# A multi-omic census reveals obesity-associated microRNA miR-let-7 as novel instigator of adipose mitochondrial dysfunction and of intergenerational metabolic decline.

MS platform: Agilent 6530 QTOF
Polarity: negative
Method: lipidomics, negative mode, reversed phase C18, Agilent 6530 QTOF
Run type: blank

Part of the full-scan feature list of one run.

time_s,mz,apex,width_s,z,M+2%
5,306.031,1.3e3,5,-,-
7,180.975,1.5e3,12,-,-
7,219.004,1.1e3,5,-,-
7,195.997,1.0e3,4,-,-
7,475.216,9.3e2,9,-,-
8,334.083,9.4e2,4,-,-
8,300.013,1.3e3,10,-,-
9,277.187,9.2e2,6,-,-
10,292.032,1.0e3,2,-,-
10,305.215,9.7e2,9,-,-
11,283.035,1.2e3,6,-,-
12,306.027,1.4e3,7,-,-
13,195.085,1.4e3,8,-,-
13,293.053,9.5e2,6,-,-
14,422.137,1.5e3,7,-,-
14,376.105,1.4e3,6,-,-
14,249.975,1.2e3,4,-,-
14,482.150,1.1e3,7,-,-
14,301.009,1.5e3,6,-,-
14,340.130,1.4e3,3,-,-
15,448.180,9.2e2,9,-,-
16,455.108,1.7e3,6,-,-
16,403.124,1.2e3,4,-,-
16,181.008,1.0e3,12,-,-
17,423.140,1.2e3,5,-,-
17,417.325,9.7e2,5,-,-
20,204.971,1.0e3,9,-,-
26,956.307,9.6e2,11,-,-
28,1038.009,9.1e2,3,-,-
29,1036.353,1.1e3,5,-,-
32,154.975,9.5e2,14,-,-
32,204.972,9.3e2,6,-,-
45,1240.021,9.6e2,7,-,-
46,300.010,1.5e3,5,-,-
46,415.307,1.4e3,5,-,-
46,423.154,1.4e3,4,-,-
46,138.021,1.2e3,4,-,-
46,340.127,1.1e3,5,-,-
46,871.517,1.8e3,3,1,-
46,132.870,1.6e3,5,-,-
46,607.359,1.6e3,2,-,-
46,939.585,1.4e3,3,-,-
46,478.988,9.5e2,5,-,-
47,447.235,1.6e3,3,-,-
47,489.277,1.6e3,6,-,-
47,197.054,1.6e3,4,-,-
47,227.203,1.4e3,5,-,-
47,410.263,1.3e3,3,-,-
47,563.333,1.2e3,3,-,-
47,288.031,9.9e2,4,-,-
47,703.004,9.7e2,4,-,-
47,620.306,1.6e3,4,-,-
47,375.183,1.5e3,4,-,-
47,292.171,1.4e3,3,-,-
47,821.483,1.4e3,4,-,-
47,500.182,1.3e3,3,-,-
47,171.101,1.2e3,3,-,-
47,61.021,1.0e3,4,-,-
48,256.239,1.7e3,4,-,-
48,698.320,1.6e3,4,1,-
48,373.169,1.5e3,3,-,-
48,306.028,1.3e3,5,-,-
48,407.190,1.3e3,4,-,-
48,181.008,1.2e3,4,-,-
48,433.218,1.2e3,3,-,-
48,195.995,1.2e3,4,-,-
48,269.091,1.1e3,3,-,-
48,236.976,1.1e3,3,-,-
48,334.081,1.1e3,3,-,-
48,220.933,1.0e3,2,-,-
48,269.212,9.7e2,4,-,-
48,301.008,1.7e3,4,-,-
48,283.034,1.3e3,4,-,-
48,209.006,1.3e3,5,-,-
48,96.972,1.3e3,5,-,-
48,499.328,1.3e3,4,-,-
48,180.975,1.1e3,5,-,-
49,777.463,1.5e3,3,-,-
49,204.974,1.5e3,3,-,-
49,253.035,1.4e3,4,-,-
49,401.138,1.3e3,6,-,-
49,396.985,1.1e3,5,-,-
49,400.150,1.4e3,6,-,-
49,455.300,1.1e3,2,-,-
50,181.074,1.5e3,5,-,-
50,733.435,1.6e3,5,-,-
51,1246.189,1.7e3,2,-,-
51,1077.985,1.7e3,6,-,-
51,1214.180,1.6e3,6,-,-
52,116.976,1.5e3,5,-,-
52,1198.181,1.5e3,6,-,-
52,1042.029,1.4e3,6,-,-
52,1031.981,1.3e3,4,-,-
54,645.385,1.6e3,7,-,-
54,894.035,1.4e3,3,-,-
55,698.410,1.8e3,7,-,-
55,777.494,1.5e3,7,-,-
55,621.330,1.1e3,4,-,-
55,366.997,1.1e3,4,-,-
56,543.305,1.6e3,2,-,-
56,539.325,9.4e2,6,-,-
56,610.362,1.6e3,6,-,-
57,540.316,1.6e3,6,-,-
57,556.333,1.2e3,7,-,-
57,226.988,1.2e3,9,-,-
57,249.146,1.0e3,2,-,-
57,496.293,9.9e2,5,-,-
57,806.470,9.9e2,4,-,-
57,601.360,1.4e3,6,-,-
57,577.314,1.2e3,8,-,-
57,239.128,1.1e3,8,-,-
57,219.008,1.1e3,3,-,-
58,598.345,1.5e3,8,-,-
58,411.022,1.1e3,13,-,-
58,402.359,1.1e3,4,-,-
58,484.257,1.1e3,5,-,-
58,429.151,9.7e2,4,-,-
58,403.008,9.1e2,4,-,-
58,329.019,1.2e3,18,-,-
59,292.030,1.7e3,4,-,-
59,753.452,1.4e3,6,-,-
59,495.296,1.3e3,4,-,-
59,557.336,1.3e3,9,-,-
59,447.038,1.2e3,15,-,-
59,176.059,1.1e3,13,-,-
59,625.312,9.6e2,5,-,-
59,440.997,9.6e2,7,-,-
59,621.002,1.7e3,109,-,-
59,181.009,1.7e3,14,-,-
59,633.399,1.5e3,2,-,-
59,417.039,1.5e3,15,-,-
59,557.329,1.5e3,8,-,-
59,464.017,1.4e3,16,-,-
59,391.185,1.2e3,3,-,-
59,61.020,9.4e2,6,-,-
59,115.041,9.2e2,5,-,-
59,287.994,9.1e2,4,-,-
60,449.001,1.6e3,13,-,-
60,483.138,1.6e3,7,-,-
60,226.000,1.4e3,6,-,-
60,96.970,1.4e3,9,-,-
60,295.068,1.3e3,5,-,-
60,709.020,1.3e3,39,-,-
60,352.218,1.0e3,6,-,-
60,507.267,9.2e2,6,-,-
60,173.084,9.1e2,4,-,-
60,499.268,1.8e3,4,1,-
60,483.147,1.5e3,4,-,-
60,388.031,1.4e3,24,-,-
60,204.021,1.4e3,13,-,-
60,202.037,1.4e3,10,-,-
60,441.005,1.3e3,11,-,-
60,447.034,1.3e3,6,-,-
60,430.158,1.3e3,11,-,-
60,599.356,1.2e3,4,-,-
60,110.981,1.2e3,18,-,-
60,173.081,1.1e3,8,-,-
60,666.400,1.1e3,7,-,-
60,202.073,1.1e3,13,-,-
60,267.196,1.1e3,2,-,-
60,533.289,1.1e3,7,-,-
60,236.978,9.8e2,5,-,-
61,365.035,1.5e3,17,-,-
61,310.175,1.4e3,3,-,-
61,240.980,1.3e3,7,-,-
61,554.327,1.2e3,9,-,-
61,430.166,1.1e3,7,-,-
61,500.179,1.0e3,6,-,-
61,153.976,9.3e2,9,-,-
61,119.949,9.3e2,7,-,-
61,689.441,1.7e3,6,-,-
61,844.447,1.6e3,7,1,-
61,359.188,1.6e3,18,-,-
61,817.202,1.3e3,8,-,-
61,807.517,1.3e3,3,-,-
61,451.273,1.3e3,4,-,-
61,762.442,1.1e3,7,-,-
61,473.273,1.1e3,5,-,-
61,306.218,9.4e2,8,-,-
62,293.056,1.4e3,8,-,-
62,128.037,1.2e3,6,-,-
62,239.009,9.9e2,4,-,-
62,689.432,1.7e3,7,-,-
62,203.033,1.6e3,12,-,-
62,223.143,1.5e3,6,-,-
62,295.188,1.3e3,6,-,-
62,566.319,1.3e3,13,-,-
62,362.985,1.2e3,10,-,-
62,169.017,1.1e3,15,-,-
62,280.982,1.0e3,9,-,-
62,231.980,9.4e2,2,-,-
63,231.052,1.7e3,18,-,-
63,138.023,1.7e3,37,-,-
63,387.216,1.4e3,7,-,-
63,493.024,1.1e3,15,-,-
63,391.184,1.0e3,9,-,-
63,642.311,1.0e3,4,-,-
63,288.017,1.0e3,6,-,-
63,347.153,1.7e3,21,-,-
63,295.065,1.6e3,5,-,-
63,219.008,1.6e3,4,-,-
63,431.184,1.5e3,5,-,-
63,455.013,1.3e3,20,-,-
63,335.221,1.1e3,22,-,-
63,454.120,1.0e3,22,-,-
63,623.373,1.0e3,8,-,-
63,448.188,1.0e3,5,-,-
63,774.441,9.5e2,9,-,-
64,198.025,1.5e3,4,-,-
64,226.002,1.4e3,3,-,-
64,220.084,1.4e3,9,-,-
64,373.205,1.3e3,9,-,-
64,236.977,1.3e3,3,-,-
64,157.084,1.2e3,13,-,-
64,482.155,1.7e3,16,-,-
64,185.157,1.7e3,9,-,-
64,215.042,1.5e3,6,-,-
64,294.999,1.3e3,8,-,-
64,382.015,1.3e3,26,-,-
64,330.968,1.2e3,11,-,-
64,473.280,1.1e3,7,-,-
64,396.989,1.0e3,9,-,-
65,314.985,1.7e3,17,-,-
65,645.407,1.6e3,13,-,-
65,240.977,1.4e3,14,-,-
65,135.033,1.3e3,13,-,-
65,521.295,1.3e3,11,-,-
65,376.178,1.1e3,5,-,-
65,720.459,1.0e3,4,-,-
65,518.295,1.0e3,6,-,-
65,622.375,9.6e2,5,-,-
65,173.043,9.1e2,9,-,-
65,555.332,1.5e3,5,-,-
65,110.978,1.4e3,22,-,-
65,447.216,1.2e3,6,-,-
65,253.143,1.1e3,8,-,-
65,256.059,1.1e3,17,-,-
65,98.944,9.6e2,5,-,-
65,598.307,9.1e2,2,-,-
66,529.316,1.6e3,11,-,-
66,220.087,1.4e3,7,-,-
66,366.994,1.3e3,11,-,-
66,161.047,1.2e3,19,-,-
66,136.865,1.2e3,21,-,-
66,96.973,1.1e3,7,-,-
66,731.418,1.1e3,7,-,-
66,239.071,9.8e2,3,-,-
66,403.213,1.3e3,6,-,-
66,449.161,1.1e3,3,-,-
66,354.208,1.0e3,16,-,-
66,528.303,9.9e2,6,-,-
67,139.009,1.6e3,13,-,-
67,202.041,1.5e3,4,-,-
67,226.983,1.4e3,4,-,-
67,455.169,1.3e3,4,-,-
67,280.106,1.2e3,21,-,-
67,267.150,1.2e3,4,-,-
67,469.280,1.0e3,7,-,-
67,633.034,9.8e2,22,-,-
67,429.155,9.4e2,10,-,-
67,377.093,1.5e3,14,-,-
67,719.461,1.5e3,4,-,-
67,478.990,1.4e3,26,-,-
67,321.012,1.1e3,13,-,-
67,278.191,9.6e2,15,-,-
68,240.980,1.6e3,12,-,-
68,557.321,1.5e3,6,-,-
68,297.154,1.1e3,12,-,-
68,430.163,1.1e3,3,-,-
68,465.307,1.1e3,4,-,-
68,473.269,1.0e3,4,-,-
68,226.987,1.0e3,3,-,-
68,198.023,1.2e3,8,-,-
68,417.035,1.1e3,12,-,-
68,730.418,1.1e3,7,-,-
68,280.980,9.3e2,16,-,-
68,253.140,9.2e2,3,-,-
69,294.183,1.8e3,24,-,-
69,474.275,1.3e3,9,-,-
69,601.371,1.3e3,5,-,-
69,378.098,1.2e3,14,-,-
69,511.311,1.2e3,7,-,-
69,299.230,1.2e3,5,-,-
69,160.062,1.1e3,12,-,-
69,441.004,1.0e3,15,-,-
69,239.127,9.5e2,2,-,-
70,554.313,9.3e2,10,-,-
70,297.082,9.3e2,4,-,-
70,375.184,1.7e3,7,-,-
70,295.064,1.1e3,8,-,-
70,269.132,1.1e3,8,-,-
70,306.220,1.0e3,9,-,-
71,474.268,1.3e3,6,-,-
71,805.472,9.5e2,4,-,-
71,577.344,9.3e2,2,-,-
71,139.008,1.6e3,3,-,-
71,715.352,1.3e3,3,-,-
71,742.382,1.1e3,7,-,-
71,686.388,1.1e3,9,-,-
71,440.997,1.1e3,5,-,-
71,330.971,1.0e3,5,-,-
71,398.984,9.3e2,6,-,-
72,384.938,1.1e3,14,-,-
72,226.984,1.1e3,7,-,-
72,447.209,1.0e3,6,-,-
72,753.190,1.4e3,10,-,-
72,294.997,1.4e3,12,-,-
72,293.047,1.3e3,4,-,-
72,134.049,1.1e3,27,-,-
72,396.986,1.1e3,14,-,-
72,377.093,1.1e3,3,-,-
72,264.937,1.0e3,7,-,-
72,467.289,9.6e2,5,-,-
73,170.947,1.4e3,25,-,-
73,236.975,1.3e3,16,-,-
73,181.008,1.1e3,6,-,-
73,296.995,9.9e2,8,-,-
73,602.370,9.7e2,5,-,-
74,195.139,1.1e3,9,-,-
74,556.337,1.3e3,8,-,-
74,698.363,1.2e3,5,-,-
74,269.236,9.8e2,8,-,-
75,423.154,1.7e3,20,-,-
75,761.447,1.2e3,10,-,-
75,330.967,1.1e3,10,-,-
75,239.126,1.1e3,11,-,-
75,129.058,1.0e3,29,-,-
75,325.187,1.6e3,10,-,-
75,422.156,1.4e3,8,-,-
75,202.032,1.3e3,10,-,-
75,1595.010,1.2e3,5,-,-
75,722.319,1.1e3,5,-,-
76,544.328,1.0e3,4,-,-
76,670.349,9.7e2,5,-,-
76,337.226,1.6e3,3,-,-
76,413.271,1.3e3,5,-,-
77,157.124,1.5e3,38,-,-
77,717.423,1.5e3,11,1,-
77,203.032,9.6e2,3,-,-
77,227.206,1.4e3,6,-,-
77,181.011,1.0e3,7,-,-
77,817.202,9.3e2,7,-,-
78,386.215,1.0e3,6,-,-
78,628.315,9.2e2,5,-,-
78,628.306,1.3e3,4,-,-
78,267.094,1.2e3,10,-,-
78,139.007,1.0e3,3,-,-
79,654.331,1.2e3,9,-,-
79,239.064,1.6e3,5,-,-
79,565.181,1.5e3,4,-,-
79,238.997,1.0e3,5,-,-
80,281.173,1.7e3,4,-,-
80,568.330,1.7e3,15,-,-
81,678.290,1.5e3,7,-,-
81,337.226,1.3e3,7,-,-
81,203.030,1.1e3,6,-,-
81,569.326,9.3e2,6,-,-
81,241.218,1.7e3,39,-,-
81,314.983,1.5e3,24,-,-
81,514.322,1.1e3,9,-,-
81,195.999,1.1e3,5,-,-
81,377.092,1.1e3,3,-,-
82,146.974,1.2e3,12,-,-
82,213.187,9.6e2,13,-,-
83,253.034,1.2e3,24,-,-
83,610.302,1.1e3,11,1,-
83,415.307,1.7e3,32,-,-
83,300.011,1.6e3,45,-,-
83,202.038,1.2e3,7,-,-
83,321.006,1.0e3,6,-,-
83,366.238,9.7e2,6,-,-
83,375.182,9.3e2,6,-,-
84,581.295,1.6e3,7,-,-
84,470.299,1.4e3,13,-,-
85,283.036,1.3e3,14,-,-
85,629.195,1.2e3,6,-,-
85,373.017,1.0e3,4,-,-
85,294.183,1.0e3,33,-,-
86,401.135,1.3e3,10,-,-
86,283.040,1.1e3,4,-,-
86,226.986,1.0e3,4,-,-
87,255.017,1.6e3,10,-,-
87,171.135,1.0e3,5,-,-
88,590.240,1.2e3,5,1,-
88,381.234,1.0e3,7,-,-
88,539.241,9.7e2,7,-,-
89,337.232,1.1e3,3,-,-
90,555.292,1.8e3,5,-,-
90,556.328,1.7e3,15,-,-
90,301.009,1.6e3,13,-,-
90,181.071,1.1e3,4,-,-
91,292.032,1.5e3,9,-,-
91,303.000,9.3e2,4,-,-
92,347.157,9.8e2,4,-,-
92,306.033,1.4e3,9,-,-
92,160.977,1.1e3,21,-,-
92,382.014,1.0e3,34,-,-
92,202.031,1.0e3,5,-,-
92,146.980,9.8e2,3,-,-
93,179.055,9.9e2,4,-,-
